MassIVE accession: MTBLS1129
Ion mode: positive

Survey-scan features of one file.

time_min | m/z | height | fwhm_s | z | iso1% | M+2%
2.60 | 679.354 | 2.0e4 | 2 | - | - | -
2.60 | 924.877 | 1.9e4 | 2 | - | - | -
2.60 | 994.102 | 1.9e4 | 3 | - | - | -
2.60 | 791.911 | 1.8e4 | 2 | 3 | 123 | -
2.60 | 834.913 | 1.7e4 | 2 | - | - | -
2.60 | 661.345 | 1.7e4 | 3 | - | - | -
2.60 | 924.479 | 1.6e4 | 2 | 1 | 24 | -
2.60 | 679.499 | 1.4e4 | 2 | - | - | -
2.60 | 671.209 | 1.4e4 | 2 | - | - | -
2.60 | 594.306 | 1.3e4 | 3 | - | - | -
2.60 | 695.072 | 1.3e4 | 2 | - | - | -
2.60 | 925.076 | 1.2e4 | 2 | - | - | -
2.60 | 993.108 | 1.2e4 | 3 | - | - | -
2.60 | 777.057 | 1.2e4 | 2 | - | - | -
2.60 | 594.436 | 1.2e4 | 2 | - | - | -
2.60 | 694.930 | 1.2e4 | 2 | - | - | -
2.60 | 578.056 | 1.1e4 | 3 | - | - | -
2.60 | 813.579 | 9.9e3 | 2 | 3 | 86 | -
2.60 | 678.781 | 9.3e3 | 2 | 1 | 30 | -
2.60 | 835.086 | 9.2e3 | 3 | - | - | -
2.60 | 594.565 | 9.1e3 | 3 | - | - | -
2.60 | 840.740 | 8.9e3 | 2 | 3 | 82 | -
2.60 | 777.386 | 8.2e3 | 1 | - | - | -
2.60 | 578.808 | 7.9e3 | 2 | - | - | -
2.60 | 627.833 | 7.6e3 | 2 | 3 | 61 | -
2.60 | 950.282 | 7.1e3 | 2 | - | - | -
2.60 | 679.640 | 7.1e3 | 2 | - | - | -
2.60 | 925.278 | 7.1e3 | 2 | - | - | -
2.60 | 619.320 | 7.0e3 | 2 | - | - | -
2.60 | 950.487 | 7.0e3 | 2 | - | - | -
2.60 | 666.338 | 6.2e3 | 2 | - | - | -
2.60 | 798.396 | 5.6e3 | 2 | - | - | -
2.60 | 950.087 | 5.6e3 | 2 | - | - | -
2.60 | 713.214 | 5.3e3 | 3 | - | - | -
2.60 | 753.392 | 5.2e3 | 2 | - | - | -
2.60 | 713.358 | 5.2e3 | 2 | - | - | -
2.60 | 666.482 | 5.1e3 | 2 | - | - | -
2.60 | 938.687 | 5.0e3 | 2 | - | - | -
2.60 | 552.397 | 5.0e3 | 2 | - | - | -
2.61 | 621.572 | 5.7e4 | 2 | - | - | -
2.61 | 621.195 | 5.4e4 | 2 | 2 | 64 | -
2.61 | 993.500 | 4.6e4 | 2 | 1 | 12 | -
2.61 | 993.704 | 4.6e4 | 2 | 1 | 4 | -
2.61 | 828.755 | 4.1e4 | 2 | - | - | -
2.61 | 834.415 | 3.7e4 | 2 | 1 | 7 | -
2.61 | 834.747 | 2.7e4 | 2 | - | - | -
2.61 | 715.498 | 2.5e4 | 2 | - | - | -
2.61 | 792.083 | 2.3e4 | 2 | 3 | 72 | -
2.61 | 670.922 | 2.3e4 | 2 | - | - | -
2.61 | 671.064 | 2.2e4 | 2 | - | - | -
2.61 | 782.576 | 2.1e4 | 2 | - | - | -
2.61 | 621.069 | 2.0e4 | 2 | - | - | -
2.61 | 715.214 | 2.0e4 | 2 | 1 | 16 | -
2.61 | 770.403 | 2.0e4 | 2 | 1 | 67 | -
2.61 | 715.642 | 1.9e4 | 2 | - | - | -
2.61 | 621.820 | 1.9e4 | 2 | - | - | -
2.61 | 670.780 | 1.7e4 | 2 | 1 | 20 | -
2.61 | 749.387 | 1.7e4 | 2 | 3 | 83 | -
2.61 | 697.643 | 1.5e4 | 2 | - | - | -
2.61 | 697.360 | 1.4e4 | 2 | - | - | -
2.61 | 782.406 | 1.4e4 | 2 | 3 | 143 | -
2.61 | 782.910 | 1.4e4 | 2 | - | - | -
2.61 | 697.791 | 1.2e4 | 2 | - | - | -
2.61 | 715.785 | 1.1e4 | 3 | - | - | -
2.61 | 642.769 | 1.1e4 | 2 | - | - | -
2.61 | 587.184 | 1.0e4 | 2 | - | - | -
2.61 | 834.083 | 1.0e4 | 2 | - | - | -
2.61 | 671.346 | 9.9e3 | 2 | - | - | -
2.61 | 562.299 | 9.5e3 | 3 | - | - | -
2.61 | 813.414 | 9.5e3 | 2 | 3 | 121 | -
2.61 | 776.886 | 9.5e3 | 3 | 3 | 108 | -
2.61 | 621.949 | 9.3e3 | 2 | - | - | -
2.61 | 792.571 | 9.0e3 | 2 | - | - | -
2.61 | 587.311 | 8.9e3 | 2 | - | - | -
2.61 | 594.184 | 8.5e3 | 3 | 2 | 62 | -
2.61 | 831.748 | 8.0e3 | 2 | 3 | 105 | -
2.61 | 715.071 | 7.8e3 | 2 | 1 | 44 | -
2.61 | 695.358 | 7.4e3 | 3 | - | - | -
2.61 | 619.193 | 7.2e3 | 2 | - | - | -
2.61 | 619.072 | 7.1e3 | 3 | 2 | 46 | -
2.61 | 642.915 | 7.1e3 | 3 | - | - | -
2.61 | 715.928 | 7.0e3 | 2 | - | - | -
2.61 | 670.639 | 6.9e3 | 2 | - | - | -
2.61 | 697.929 | 6.6e3 | 2 | - | - | -
2.61 | 666.196 | 6.6e3 | 2 | - | - | -
2.61 | 938.882 | 6.3e3 | 2 | - | - | -
2.61 | 840.571 | 6.2e3 | 2 | 3 | 173 | -
2.61 | 610.567 | 6.2e3 | 3 | - | - | -
2.61 | 610.442 | 6.1e3 | 2 | - | - | -
2.61 | 788.900 | 5.8e3 | 2 | - | - | -
2.61 | 666.053 | 5.8e3 | 3 | - | - | -
2.61 | 932.262 | 5.8e3 | 3 | - | - | -
2.61 | 626.192 | 5.8e3 | 2 | - | - | -
2.61 | 899.265 | 5.4e3 | 2 | - | - | -
2.61 | 932.067 | 5.3e3 | 3 | - | - | -
2.61 | 939.080 | 5.3e3 | 2 | - | - | -
2.61 | 998.100 | 5.2e3 | 3 | - | - | -
2.61 | 835.247 | 5.2e3 | 3 | - | - | -
2.61 | 838.248 | 5.0e3 | 3 | 2 | 67 | -
2.61 | 652.805 | 2.6e4 | 2 | 2 | 67 | -
2.61 | 642.622 | 1.7e4 | 2 | - | - | -
2.61 | 642.340 | 1.7e4 | 2 | - | - | -
2.61 | 749.218 | 1.5e4 | 3 | 3 | 100 | -
2.61 | 697.501 | 1.5e4 | 3 | - | - | -
2.61 | 695.212 | 1.1e4 | 2 | - | - | -
2.61 | 993.098 | 1.0e4 | 3 | - | - | -
2.61 | 642.198 | 8.5e3 | 3 | - | - | -
2.61 | 587.056 | 8.4e3 | 2 | - | - | -
2.61 | 562.170 | 7.8e3 | 2 | 2 | 46 | -
2.61 | 749.063 | 7.1e3 | 1 | 1 | 49 | -
2.61 | 697.218 | 6.9e3 | 2 | - | - | -
2.61 | 448.189 | 6.6e3 | 3 | - | - | -
2.61 | 694.784 | 6.3e3 | 3 | - | - | -
2.61 | 562.550 | 6.1e3 | 2 | - | - | -
2.61 | 587.433 | 5.9e3 | 2 | - | - | -
2.61 | 899.064 | 5.6e3 | 2 | - | - | -
2.61 | 610.321 | 5.1e3 | 3 | - | - | -
2.62 | 642.488 | 1.6e4 | 3 | - | - | -
2.62 | 562.420 | 7.2e3 | 3 | - | - | -
2.62 | 574.492 | 1.2e4 | 2 | - | - | -
2.62 | 188.074 | 6.0e3 | 2 | - | - | -
2.63 | 574.293 | 8.9e3 | 2 | - | - | -
2.63 | 574.893 | 6.2e3 | 2 | - | - | -
2.63 | 717.869 | 5.0e3 | 2 | 2 | 80 | -
2.63 | 574.696 | 1.1e4 | 2 | - | - | -
2.64 | 677.495 | 7.1e3 | 4 | - | - | -
2.64 | 677.350 | 5.5e3 | 4 | - | - | -
2.66 | 393.208 | 4.0e4 | 2 | 1 | 15 | -
2.66 | 593.907 | 3.1e4 | 2 | - | - | -
2.66 | 388.253 | 3.0e4 | 2 | 1 | 15 | -
2.66 | 594.106 | 2.6e4 | 3 | - | - | -
2.66 | 593.707 | 2.0e4 | 2 | 1 | 15 | -
2.66 | 371.228 | 1.6e4 | 2 | 1 | 19 | -
2.66 | 495.094 | 1.0e4 | 2 | - | - | -
2.66 | 495.260 | 1.0e4 | 3 | - | - | -
2.66 | 594.508 | 8.1e3 | 2 | - | - | -
2.66 | 494.922 | 6.7e3 | 2 | - | - | -
2.66 | 601.502 | 5.9e3 | 2 | - | - | -
2.67 | 571.300 | 3.1e4 | 2 | - | - | -
2.67 | 570.897 | 2.2e4 | 2 | 1 | 17 | -
2.67 | 571.501 | 1.9e4 | 2 | - | - | -
2.67 | 594.306 | 1.5e4 | 3 | - | - | -
2.67 | 713.620 | 1.4e4 | 2 | 2 | 56 | -
2.67 | 742.132 | 1.2e4 | 2 | 2 | 61 | -
2.67 | 476.087 | 1.0e4 | 2 | 3 | 56 | -
2.67 | 571.698 | 9.4e3 | 2 | - | - | -
2.67 | 713.370 | 8.8e3 | 2 | 2 | 139 | -
2.67 | 741.878 | 7.1e3 | 2 | 2 | 145 | -
2.67 | 475.917 | 6.6e3 | 2 | 3 | 114 | -
2.67 | 727.877 | 5.8e3 | 2 | 2 | 82 | -
2.67 | 571.101 | 3.8e4 | 2 | - | - | -
2.67 | 790.403 | 7.9e3 | 3 | 3 | 81 | -
2.67 | 790.240 | 6.6e3 | 4 | 3 | 116 | -
2.67 | 667.094 | 6.4e3 | 2 | - | - | -
2.67 | 677.925 | 5.7e3 | 3 | - | - | -
2.68 | 677.638 | 9.0e3 | 3 | - | - | -
2.68 | 677.778 | 7.8e3 | 3 | - | - | -
2.68 | 236.999 | 5.1e3 | 5 | - | - | -
2.69 | 272.186 | 2.0e4 | 2 | - | - | -
2.69 | 377.146 | 5.9e3 | 2 | - | - | -
2.69 | 336.194 | 5.1e3 | 2 | - | - | -
2.70 | 147.091 | 1.3e4 | 3 | 1 | 12 | -
2.70 | 629.895 | 8.5e3 | 2 | - | - | -
2.70 | 787.368 | 2.7e4 | 2 | 2 | 50 | -
2.70 | 787.116 | 1.5e4 | 2 | 2 | 141 | -
2.70 | 630.101 | 1.5e4 | 2 | - | - | -
2.70 | 778.883 | 1.3e4 | 2 | - | - | -
2.70 | 759.167 | 8.6e3 | 4 | - | - | -
2.70 | 796.856 | 6.5e3 | 2 | 2 | 51 | -
2.70 | 783.374 | 5.9e3 | 2 | 2 | 65 | -
2.70 | 783.620 | 5.7e3 | 2 | - | - | -
2.71 | 758.972 | 1.1e4 | 3 | - | - | -
2.71 | 758.771 | 7.8e3 | 3 | - | - | -
2.71 | 759.368 | 7.3e3 | 4 | - | - | -
2.71 | 392.681 | 6.3e3 | 2 | - | - | -
2.71 | 630.501 | 6.8e3 | 3 | - | - | -
2.72 | 749.374 | 1.5e4 | 2 | 2 | 46 | -
2.72 | 749.124 | 1.0e4 | 2 | 2 | 124 | -
2.73 | 257.979 | 5.0e3 | 3 | - | - | -
2.74 | 948.453 | 9.0e3 | 3 | 2 | 119 | -
2.74 | 478.489 | 1.4e4 | 2 | - | - | -
2.74 | 478.238 | 1.4e4 | 2 | 2 | 61 | -
2.74 | 948.705 | 1.1e4 | 3 | 2 | 62 | -
2.74 | 638.251 | 7.4e3 | 2 | - | - | -
2.74 | 545.685 | 7.1e3 | 3 | - | - | -
2.74 | 637.311 | 6.2e3 | 3 | 3 | 96 | -
2.75 | 545.484 | 1.0e4 | 3 | - | - | -
2.75 | 681.597 | 7.7e3 | 2 | 2 | 51 | -
2.75 | 681.852 | 6.8e3 | 2 | - | - | -
2.75 | 545.678 | 6.8e3 | 2 | - | - | -
2.75 | 545.281 | 6.3e3 | 2 | - | - | -
2.75 | 539.281 | 5.6e3 | 3 | - | - | -
2.75 | 431.229 | 5.3e3 | 2 | - | - | -
2.75 | 432.280 | 3.9e4 | 2 | 1 | 15 | -
2.75 | 437.235 | 3.7e4 | 2 | 1 | 15 | -
2.75 | 538.783 | 1.8e4 | 2 | - | - | -
2.75 | 538.529 | 1.5e4 | 2 | 2 | 84 | -
2.75 | 415.252 | 1.0e4 | 2 | 1 | 19 | -
2.75 | 441.179 | 8.1e3 | 2 | - | - | -
2.76 | 599.389 | 3.1e4 | 2 | 1 | 28 | -
2.76 | 300.200 | 1.4e4 | 3 | - | - | -
2.76 | 360.237 | 5.8e3 | 2 | - | - | -
2.76 | 920.195 | 1.2e4 | 2 | - | - | -
2.76 | 920.698 | 6.0e3 | 3 | - | - | -
2.77 | 919.949 | 9.1e3 | 3 | 2 | 106 | -
2.77 | 343.129 | 8.2e3 | 2 | 1 | 17 | -
2.77 | 688.767 | 6.5e3 | 3 | 2 | 70 | -
2.78 | 919.942 | 7.8e3 | 3 | 2 | 125 | -
2.78 | 231.907 | 5.7e3 | 3 | - | - | -
2.78 | 248.223 | 2.1e4 | 2 | - | - | -
2.78 | 902.436 | 1.4e4 | 2 | - | - | -
2.78 | 902.189 | 1.3e4 | 2 | 2 | 86 | -
2.78 | 902.933 | 7.0e3 | 2 | - | - | -
2.79 | 118.122 | 6.2e3 | 13 | - | - | -
2.80 | 245.138 | 5.2e3 | 3 | - | - | -
2.81 | 328.654 | 6.0e3 | 2 | - | - | -
2.82 | 439.167 | 3.7e4 | 3 | 1 | 18 | 33
2.82 | 557.299 | 7.2e3 | 2 | 3 | 87 | -
2.82 | 375.168 | 7.2e3 | 2 | 1 | 18 | 40
2.83 | 459.278 | 5.5e3 | 2 | - | - | -
2.84 | 476.305 | 3.5e4 | 2 | 1 | 18 | -
2.84 | 481.262 | 2.5e4 | 2 | 1 | 19 | -
2.86 | 218.151 | 6.4e3 | 48 | - | - | -
2.86 | 565.603 | 3.2e4 | 2 | 3 | 83 | -
2.87 | 594.614 | 2.9e4 | 2 | 3 | 98 | -
2.87 | 455.952 | 6.0e3 | 2 | - | - | -
2.87 | 455.697 | 5.7e3 | 2 | 2 | 59 | -
2.87 | 433.945 | 5.7e3 | 2 | 2 | 51 | -
2.87 | 231.907 | 5.8e3 | 3 | - | - | -
2.87 | 416.227 | 5.4e3 | 3 | - | - | -
2.90 | 118.065 | 5.9e3 | 5 | - | - | -
2.91 | 520.331 | 2.8e4 | 2 | 1 | 20 | 4
2.91 | 525.286 | 1.8e4 | 2 | 1 | 23 | -
2.91 | 118.122 | 6.4e3 | 5 | - | - | -
2.91 | 236.999 | 5.4e3 | 20 | - | - | -
2.93 | 441.181 | 1.7e4 | 2 | - | - | -
2.93 | 675.009 | 5.1e3 | 2 | 3 | 126 | -
2.93 | 463.162 | 5.1e3 | 2 | - | - | -
2.94 | 506.762 | 1.4e4 | 2 | - | - | -
2.94 | 506.507 | 1.3e4 | 2 | 2 | 61 | -
2.94 | 507.007 | 8.8e3 | 2 | - | - | -
2.95 | 273.955 | 5.5e3 | 6 | - | - | -
2.96 | 97.992 | 4.6e4 | 125 | - | - | -
2.96 | 231.907 | 5.8e3 | 5 | - | - | -
2.97 | 564.358 | 2.4e4 | 1 | 1 | 22 | -
2.97 | 569.312 | 1.3e4 | 2 | 1 | 24 | -
2.98 | 445.176 | 1.8e4 | 2 | - | - | -
2.98 | 441.560 | 2.5e4 | 2 | - | - | -
2.98 | 427.187 | 1.3e4 | 2 | 1 | 18 | -
2.98 | 126.128 | 1.0e4 | 2 | - | - | -
2.98 | 479.136 | 9.7e3 | 2 | - | - | -
2.98 | 525.133 | 7.2e3 | 2 | 1 | 31 | 38
2.98 | 903.336 | 6.5e3 | 2 | - | - | -
2.98 | 463.384 | 6.1e3 | 2 | - | - | -
2.98 | 542.119 | 5.9e3 | 2 | - | - | -
2.98 | 905.332 | 5.6e3 | 1 | - | - | -
2.99 | 612.333 | 7.2e3 | 2 | 1 | 35 | -
3.00 | 183.184 | 5.7e3 | 3 | - | - | -
3.02 | 298.044 | 5.3e4 | 2 | - | - | -
3.02 | 318.877 | 1.0e4 | 3 | - | - | -
3.02 | 188.917 | 8.3e3 | 1 | - | - | -
3.02 | 231.908 | 6.7e3 | 17 | - | - | -
3.02 | 280.095 | 6.7e3 | 2 | - | - | -
3.02 | 100.111 | 6.2e3 | 3 | - | - | -
3.02 | 239.966 | 7.4e3 | 23 | - | - | -
3.02 | 167.549 | 5.0e3 | 124 | - | - | -
3.03 | 784.353 | 9.8e3 | 3 | 2 | 48 | -
3.03 | 427.167 | 3.0e4 | 2 | 1 | 15 | 32
3.03 | 608.385 | 1.8e4 | 2 | 1 | 25 | -
3.03 | 535.553 | 5.8e3 | 2 | 3 | 82 | -
3.03 | 449.146 | 5.6e3 | 2 | - | - | -
3.04 | 363.164 | 9.3e3 | 1 | 1 | 16 | -
3.05 | 82.014 | 5.6e3 | 124 | - | - | -
3.08 | 457.178 | 3.7e4 | 3 | 1 | 17 | 36
3.08 | 457.174 | 4.0e4 | 3 | 1 | 16 | 34
3.08 | 479.158 | 6.5e3 | 2 | - | - | -
3.08 | 237.002 | 5.5e3 | 3 | - | - | -
3.09 | 336.166 | 1.9e4 | 2 | 1 | 26 | -
3.09 | 652.410 | 1.3e4 | 2 | 1 | 27 | -
3.09 | 657.364 | 7.4e3 | 2 | - | - | -
3.09 | 556.989 | 5.6e3 | 2 | 3 | 101 | -
3.10 | 411.169 | 1.1e4 | 2 | 1 | 23 | -
3.11 | 243.206 | 1.7e4 | 2 | - | - | -
3.13 | 936.561 | 8.8e3 | 3 | - | - | -
3.13 | 936.131 | 1.9e4 | 3 | - | - | -
3.13 | 935.992 | 1.7e4 | 3 | 1 | 12 | -
3.13 | 936.420 | 1.3e4 | 3 | - | - | -
3.13 | 935.844 | 1.2e4 | 3 | 1 | 31 | -
3.13 | 935.704 | 7.3e3 | 3 | 1 | 63 | -
3.13 | 921.697 | 6.3e3 | 3 | - | - | -
3.13 | 921.839 | 5.9e3 | 3 | - | - | -
3.14 | 936.279 | 1.4e4 | 3 | - | - | -
3.14 | 273.166 | 1.3e4 | 3 | - | - | -
3.14 | 423.170 | 1.0e4 | 2 | - | - | -
3.14 | 921.556 | 5.9e3 | 3 | - | - | -
3.14 | 921.988 | 5.2e3 | 2 | - | - | -
3.14 | 696.432 | 9.7e3 | 2 | 1 | 31 | -
3.14 | 701.390 | 6.6e3 | 2 | - | - | -
3.15 | 239.088 | 3.3e4 | 3 | - | - | -
3.15 | 229.142 | 1.3e4 | 4 | 1 | 12 | -
3.16 | 217.107 | 8.7e3 | 3 | - | - | -
3.17 | 239.969 | 7.0e3 | 5 | - | - | -
3.17 | 204.104 | 5.0e3 | 2 | - | - | -
3.19 | 740.459 | 8.1e3 | 2 | - | - | -
3.20 | 236.999 | 5.4e3 | 5 | - | - | -
3.21 | 286.227 | 2.4e4 | 2 | 2 | 34 | -
3.21 | 430.242 | 2.8e4 | 2 | 1 | 20 | -
3.22 | 123.040 | 1.2e4 | 127 | - | - | -
3.26 | 622.349 | 2.1e4 | 3 | 2 | 59 | -
3.26 | 633.339 | 8.1e3 | 2 | 2 | 67 | -
3.26 | 641.321 | 7.8e3 | 2 | 2 | 66 | -
3.26 | 259.203 | 2.2e4 | 2 | 1 | 14 | -
3.26 | 601.219 | 1.5e4 | 2 | - | - | -
3.26 | 427.886 | 9.7e3 | 2 | 3 | 62 | -
3.26 | 603.216 | 5.9e3 | 2 | 1 | 27 | -
3.27 | 203.063 | 1.1e4 | 4 | - | - | -
3.27 | 423.275 | 5.8e3 | 2 | 2 | 40 | -
3.28 | 553.782 | 1.2e4 | 3 | 2 | 34 | -
3.28 | 553.532 | 1.0e4 | 3 | 2 | 82 | -
3.28 | 554.028 | 7.5e3 | 3 | - | - | -
3.29 | 236.999 | 5.5e3 | 13 | - | - | -
3.30 | 239.966 | 7.1e3 | 13 | - | - | -
3.30 | 273.955 | 5.0e3 | 12 | - | - | -
3.30 | 299.110 | 2.5e4 | 2 | 1 | 13 | -
3.31 | 744.685 | 3.5e4 | 4 | - | - | -
3.31 | 744.866 | 3.0e4 | 4 | - | - | -
3.31 | 819.352 | 2.3e4 | 3 | - | - | -
3.32 | 819.152 | 3.8e4 | 4 | - | - | -
3.32 | 910.053 | 2.5e4 | 4 | - | - | -
3.32 | 909.943 | 2.3e4 | 4 | - | - | -
3.32 | 909.830 | 1.9e4 | 4 | 3 | 90 | -
3.32 | 682.794 | 1.7e4 | 2 | - | - | -
3.32 | 910.275 | 1.3e4 | 4 | - | - | -
3.32 | 910.387 | 8.9e3 | 4 | - | - | -
3.32 | 819.552 | 8.6e3 | 4 | - | - | -
3.32 | 272.933 | 7.9e3 | 9 | - | - | -
3.32 | 445.289 | 7.9e3 | 2 | 2 | 45 | -
3.32 | 436.776 | 5.1e3 | 2 | 2 | 43 | -
3.32 | 744.956 | 2.2e4 | 3 | - | - | -
3.32 | 766.857 | 1.1e4 | 4 | - | - | -
3.32 | 664.748 | 5.1e3 | 3 | - | - | -
3.33 | 830.672 | 1.1e4 | 3 | - | - | -
3.33 | 712.085 | 1.0e4 | 1 | - | - | -
3.33 | 712.229 | 6.6e3 | 5 | - | - | -
3.33 | 664.612 | 6.0e3 | 4 | - | - | -
3.33 | 906.100 | 5.8e3 | 3 | - | - | -
3.33 | 712.371 | 5.0e3 | 4 | - | - | -
3.33 | 769.249 | 2.3e4 | 4 | - | - | -
3.33 | 705.310 | 1.6e4 | 3 | - | - | -
3.33 | 185.114 | 1.4e4 | 3 | - | - | -
3.33 | 766.787 | 1.2e4 | 2 | - | - | -
3.33 | 650.980 | 8.7e3 | 3 | - | - | -
3.33 | 705.478 | 7.8e3 | 3 | - | - | -
3.33 | 905.920 | 7.8e3 | 3 | - | - | -
3.33 | 830.837 | 6.2e3 | 2 | - | - | -
3.33 | 996.407 | 5.1e3 | 4 | - | - | -
3.34 | 996.512 | 5.4e3 | 4 | - | - | -
3.34 | 858.411 | 6.6e3 | 2 | - | - | -
3.34 | 858.609 | 5.9e3 | 2 | - | - | -
3.34 | 715.508 | 5.9e3 | 2 | - | - | -
3.34 | 858.216 | 5.7e3 | 2 | - | - | -
3.35 | 240.150 | 2.2e4 | 2 | 1 | 16 | -
3.35 | 467.300 | 9.0e3 | 2 | 2 | 47 | -
3.35 | 651.138 | 6.7e3 | 3 | - | - | -
3.35 | 469.780 | 5.6e3 | 2 | 2 | 41 | -
3.35 | 715.345 | 5.3e3 | 2 | 2 | 51 | -
3.35 | 279.096 | 8.1e3 | 3 | - | - | -
3.36 | 846.066 | 1.9e4 | 5 | - | - | -
3.36 | 769.431 | 1.8e4 | 4 | - | - | -
3.36 | 846.268 | 1.6e4 | 4 | - | - | -
3.36 | 846.170 | 1.8e4 | 5 | - | - | -
3.36 | 594.293 | 7.1e3 | 3 | 2 | 99 | -
3.37 | 939.956 | 2.4e4 | 4 | - | - | -
3.37 | 940.179 | 2.0e4 | 4 | - | - | -
3.37 | 705.392 | 1.2e4 | 3 | - | - | -
3.37 | 594.546 | 9.6e3 | 3 | 2 | 38 | -
3.37 | 769.610 | 7.8e3 | 5 | - | - | -
3.37 | 594.301 | 7.5e3 | 2 | - | - | -
3.37 | 846.467 | 7.0e3 | 4 | - | - | -
3.37 | 942.406 | 5.9e3 | 3 | - | - | -
3.38 | 940.066 | 2.7e4 | 5 | - | - | -
3.38 | 940.298 | 1.4e4 | 4 | - | - | -
3.38 | 231.907 | 5.8e3 | 4 | - | - | -
3.38 | 491.788 | 5.7e3 | 2 | 2 | 49 | -
3.38 | 998.626 | 2.2e4 | 3 | - | - | -
3.38 | 489.316 | 1.2e4 | 2 | 2 | 44 | -
3.38 | 999.000 | 1.1e4 | 3 | - | - | -
3.38 | 887.946 | 8.4e3 | 3 | - | - | -
3.39 | 692.474 | 6.6e3 | 3 | - | - | -
3.39 | 830.354 | 4.0e4 | 3 | - | - | -
3.39 | 830.460 | 3.9e4 | 3 | - | - | -
3.39 | 754.962 | 3.2e4 | 3 | - | - | -
3.39 | 830.566 | 3.1e4 | 3 | - | - | -
3.39 | 922.508 | 3.0e4 | 3 | - | - | -
3.39 | 922.620 | 2.8e4 | 3 | - | - | -
3.39 | 755.145 | 2.7e4 | 4 | - | - | -
3.39 | 922.395 | 2.4e4 | 3 | 3 | 101 | -
3.39 | 922.843 | 1.6e4 | 3 | - | - | -
3.39 | 692.301 | 1.3e4 | 4 | - | - | -
3.39 | 755.329 | 1.2e4 | 4 | - | - | -
